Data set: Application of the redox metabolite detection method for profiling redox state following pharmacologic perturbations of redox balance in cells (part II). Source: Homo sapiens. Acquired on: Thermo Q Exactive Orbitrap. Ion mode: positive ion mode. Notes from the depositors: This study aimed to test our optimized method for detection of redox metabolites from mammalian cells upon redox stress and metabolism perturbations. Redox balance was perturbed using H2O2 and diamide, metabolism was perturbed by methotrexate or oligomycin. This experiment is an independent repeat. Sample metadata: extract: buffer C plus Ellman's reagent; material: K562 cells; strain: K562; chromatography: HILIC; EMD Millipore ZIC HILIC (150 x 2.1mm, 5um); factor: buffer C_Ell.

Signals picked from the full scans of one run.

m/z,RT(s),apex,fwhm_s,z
275.038,607,1.5e5,15,-
136.048,607,1.3e5,19,-
445.060,609,1.0e6,15,-
166.071,609,4.7e5,22,-
296.063,609,4.2e5,13,-
257.041,609,3.4e5,15,-
456.148,609,2.9e5,11,-
195.122,609,2.7e5,390,-
123.979,609,2.4e5,11,-
625.113,609,2.2e5,15,-
850.105,609,2.0e5,13,-
211.960,609,1.9e5,11,-
526.094,609,1.4e5,9,-
112.050,609,1.4e5,17,-
244.190,609,1.3e5,9,-
405.008,611,7.0e5,17,-
616.043,611,6.2e5,13,-
205.081,611,4.4e5,13,-
415.121,611,3.7e5,11,-
263.049,611,1.7e5,24,-
468.077,611,1.5e5,9,-
123.044,611,9.5e4,11,-
239.031,613,6.1e5,15,-
615.152,613,5.7e5,15,1
324.058,613,5.4e5,15,-
422.035,613,5.1e5,17,-
184.141,613,3.3e5,9,-
168.065,613,3.0e5,15,-
104.110,613,2.7e5,15,-
104.110,613,2.1e5,13,-
256.094,613,1.7e5,17,-
175.082,613,1.6e5,6,-
90.091,613,1.6e5,26,-
105.104,613,1.4e5,15,-
274.091,613,1.1e5,11,-
141.018,613,8.9e4,19,-
129.066,613,8.1e4,9,-
149.023,615,5.6e5,549,-
144.065,615,5.4e5,32,-
841.103,615,4.3e5,15,1
171.005,615,4.2e5,11,-
262.037,615,3.1e5,13,-
404.022,615,2.7e5,11,-
417.090,615,2.2e5,26,-
123.040,615,2.1e5,39,-
126.055,615,2.0e5,17,-
791.152,615,1.9e5,13,-
146.980,615,1.6e5,165,-
294.053,615,1.4e5,113,-
263.054,615,1.3e5,22,-
325.142,615,1.2e5,235,-
325.112,615,1.0e5,9,-
100.112,615,8.7e4,35,-
125.090,615,8.5e4,37,-
151.111,615,7.6e4,11,-
125.071,615,6.9e4,30,-
532.383,615,6.3e4,11,-
630.069,618,1.0e6,13,1
260.052,618,6.0e5,11,-
258.109,618,4.0e5,104,-
360.149,618,4.0e5,28,1
104.108,618,3.9e5,19,-
144.982,618,3.4e5,167,-
191.066,618,2.7e5,17,-
187.126,618,2.0e5,541,-
158.154,618,1.9e5,526,-
173.021,618,1.3e5,9,-
421.334,618,9.7e4,183,-
283.121,618,9.5e4,41,-
82.014,618,8.7e4,28,-
264.054,618,7.9e4,13,-
868.135,620,3.5e5,13,1
652.051,620,2.7e5,11,-
537.165,620,1.0e5,39,-
275.134,620,1.0e5,9,-
318.128,620,1.0e5,13,-
340.027,620,9.9e4,13,-
355.067,620,6.8e4,15,-
154.086,620,5.0e4,26,-
255.064,622,4.0e5,13,-
365.104,622,2.6e5,15,-
104.111,622,1.8e5,7,-
450.018,622,1.7e5,26,-
97.991,622,1.3e5,41,-
267.118,622,1.2e5,17,-
72.081,622,1.0e5,17,-
138.102,622,9.8e4,189,-
163.075,622,9.0e4,15,-
258.662,622,8.5e4,20,-
298.077,622,7.9e4,11,-
262.150,622,7.0e4,9,-
220.117,622,6.1e4,24,-
227.175,622,5.2e4,13,-
308.069,622,5.1e4,7,-
399.143,624,1.0e6,17,1
347.166,624,1.4e5,9,-
104.110,624,1.2e5,9,-
204.134,624,1.1e5,9,-
157.074,624,8.9e4,9,-
285.199,624,7.0e4,28,-
214.032,624,5.2e4,11,-
129.138,626,8.3e5,13,-
241.030,626,6.3e5,13,-
349.053,626,5.5e5,13,-
235.092,626,4.4e5,15,-
231.026,626,4.2e5,13,-
232.140,626,3.9e5,11,-
187.071,626,3.2e5,13,-
165.088,626,2.9e5,22,-
137.046,626,2.2e5,13,-
112.112,626,2.1e5,11,-
255.008,626,1.9e5,15,-
313.142,626,1.4e5,524,-
436.073,626,1.4e5,13,-
464.043,626,1.4e5,13,-
371.035,626,1.3e5,11,-
297.084,626,1.2e5,11,-
122.096,626,1.1e5,139,-
156.987,626,9.8e4,9,-
263.012,626,9.6e4,9,-
261.155,626,8.8e4,9,-
248.052,626,8.6e4,17,-
664.114,626,8.2e4,30,-
289.161,626,7.7e4,9,-
147.162,626,6.8e4,9,-
203.223,626,6.4e4,9,-
120.055,626,6.3e4,28,-
532.120,626,6.2e4,11,-
560.088,626,5.9e4,9,-
89.107,626,5.6e4,11,-
448.112,626,5.5e4,13,-
172.133,626,5.4e4,20,-
368.063,626,5.4e4,11,-
476.198,626,5.4e4,11,-
257.152,626,5.0e4,9,-
788.612,626,4.8e4,15,-
253.008,628,5.7e5,20,-
262.103,628,4.7e5,37,-
158.165,628,4.1e5,20,-
208.044,628,4.1e5,11,-
234.076,628,3.1e5,17,-
186.062,628,2.6e5,15,-
268.102,628,2.4e5,17,-
233.026,628,2.2e5,15,-
241.048,628,2.1e5,13,-
141.040,628,1.7e5,15,-
293.084,628,1.6e5,9,-
730.236,628,1.4e5,11,-
175.119,628,1.3e5,20,-
174.998,628,1.2e5,13,-
513.976,628,1.1e5,15,-
164.008,628,1.1e5,11,-
318.201,628,1.1e5,9,-
232.042,628,1.0e5,13,-
233.042,628,9.2e4,13,-
261.119,628,8.7e4,13,-
353.062,628,6.5e4,9,-
284.085,628,6.5e4,9,-
451.006,628,5.6e4,9,-
486.025,628,5.5e4,13,-
142.026,631,2.5e5,13,-
276.155,631,2.2e5,13,-
231.011,631,2.1e5,13,-
274.990,631,1.1e5,15,-
287.052,631,1.0e5,15,-
265.099,631,1.0e5,9,-
131.034,631,6.2e4,22,-
206.066,631,4.9e4,11,-
184.065,633,4.7e5,28,-
492.007,633,2.7e5,20,-
326.013,633,1.2e5,9,-
428.274,633,1.2e5,24,-
431.383,633,9.7e4,20,-
127.061,633,7.0e4,22,-
310.112,633,6.8e4,15,-
150.027,633,5.3e4,11,-
338.076,635,5.0e5,11,-
97.028,635,2.2e5,15,-
276.084,635,2.1e5,11,-
261.107,635,2.1e5,15,-
243.097,635,1.7e5,15,-
213.015,635,1.6e5,15,-
253.102,635,1.5e5,11,-
208.169,635,1.2e5,233,-
219.174,635,1.2e5,235,-
304.031,635,1.1e5,9,-
237.107,635,1.1e5,30,-
158.096,635,8.5e4,226,-
139.098,635,8.4e4,24,-
304.247,635,8.4e4,26,-
278.909,635,7.2e4,13,-
228.071,635,6.8e4,13,-
278.202,635,5.8e4,9,-
146.044,635,5.4e4,13,-
142.948,637,5.8e5,22,-
138.055,637,5.1e5,17,-
221.076,637,4.8e5,19,-
414.883,637,4.5e5,19,-
209.059,637,2.8e5,15,-
262.906,637,1.8e5,22,-
